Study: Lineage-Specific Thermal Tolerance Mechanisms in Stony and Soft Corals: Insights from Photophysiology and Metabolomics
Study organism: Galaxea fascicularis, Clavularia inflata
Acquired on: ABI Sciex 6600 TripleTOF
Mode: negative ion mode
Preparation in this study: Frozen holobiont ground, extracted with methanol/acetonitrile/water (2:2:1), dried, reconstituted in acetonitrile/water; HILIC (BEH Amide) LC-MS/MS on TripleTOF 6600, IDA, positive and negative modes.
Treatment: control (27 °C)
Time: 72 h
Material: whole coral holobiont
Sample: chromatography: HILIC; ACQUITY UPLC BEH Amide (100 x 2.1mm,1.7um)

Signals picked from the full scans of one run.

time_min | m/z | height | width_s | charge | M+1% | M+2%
1.11 | 839.496 | 2.9e6 | 10 | - | - | -
1.11 | 407.258 | 2.5e6 | 6 | - | - | -
1.12 | 811.563 | 1.4e7 | 6 | 1 | 46 | 18
1.12 | 101.321 | 9.8e6 | 7 | - | - | -
1.12 | 128.968 | 9.0e6 | 9 | - | - | -
1.12 | 524.189 | 7.1e6 | 9 | - | - | -
1.12 | 101.318 | 4.6e6 | 7 | - | - | -
1.12 | 797.547 | 4.4e6 | 7 | - | - | -
1.12 | 633.353 | 3.9e6 | 6 | - | - | -
1.12 | 916.566 | 3.6e6 | 5 | 1 | 85 | -
1.12 | 114.934 | 2.4e6 | 61 | - | - | -
1.12 | 322.105 | 2.3e6 | 7 | - | - | -
1.12 | 241.072 | 1.7e6 | 13 | - | - | -
1.13 | 261.062 | 4.2e6 | 8 | - | - | -
1.13 | 552.283 | 4.2e6 | 9 | - | - | -
1.13 | 551.318 | 4.0e6 | 9 | - | - | -
1.13 | 915.560 | 3.6e6 | 7 | - | - | -
1.13 | 463.319 | 2.8e6 | 6 | - | - | -
1.13 | 208.000 | 2.6e6 | 53 | - | - | -
1.13 | 815.496 | 2.5e6 | 9 | - | - | -
1.13 | 403.247 | 2.4e6 | 9 | - | - | -
1.13 | 101.571 | 2.2e6 | 7 | - | - | -
1.13 | 142.051 | 2.0e6 | 5 | - | - | -
1.14 | 75.009 | 7.0e6 | 12 | - | - | -
1.14 | 819.529 | 5.2e6 | 7 | - | - | -
1.14 | 188.399 | 3.6e6 | 12 | - | - | -
1.14 | 117.046 | 3.3e6 | 12 | - | - | -
1.14 | 269.212 | 2.7e6 | 5 | - | - | -
1.14 | 351.254 | 2.4e6 | 3 | - | - | -
1.14 | 248.582 | 1.8e6 | 6 | - | - | -
1.15 | 103.015 | 1.0e7 | 11 | - | - | -
1.15 | 435.288 | 9.7e6 | 11 | - | - | -
1.15 | 580.326 | 7.9e6 | 9 | 1 | 47 | -
1.15 | 121.004 | 3.8e6 | 80 | - | - | -
1.15 | 783.532 | 3.1e6 | 5 | - | - | -
1.15 | 610.335 | 2.8e6 | 4 | - | - | -
1.15 | 295.094 | 2.1e6 | 9 | - | - | -
1.15 | 145.014 | 1.7e6 | 7 | - | - | -
1.17 | 491.187 | 5.4e6 | 9 | - | - | -
1.17 | 275.202 | 4.6e6 | 15 | - | - | -
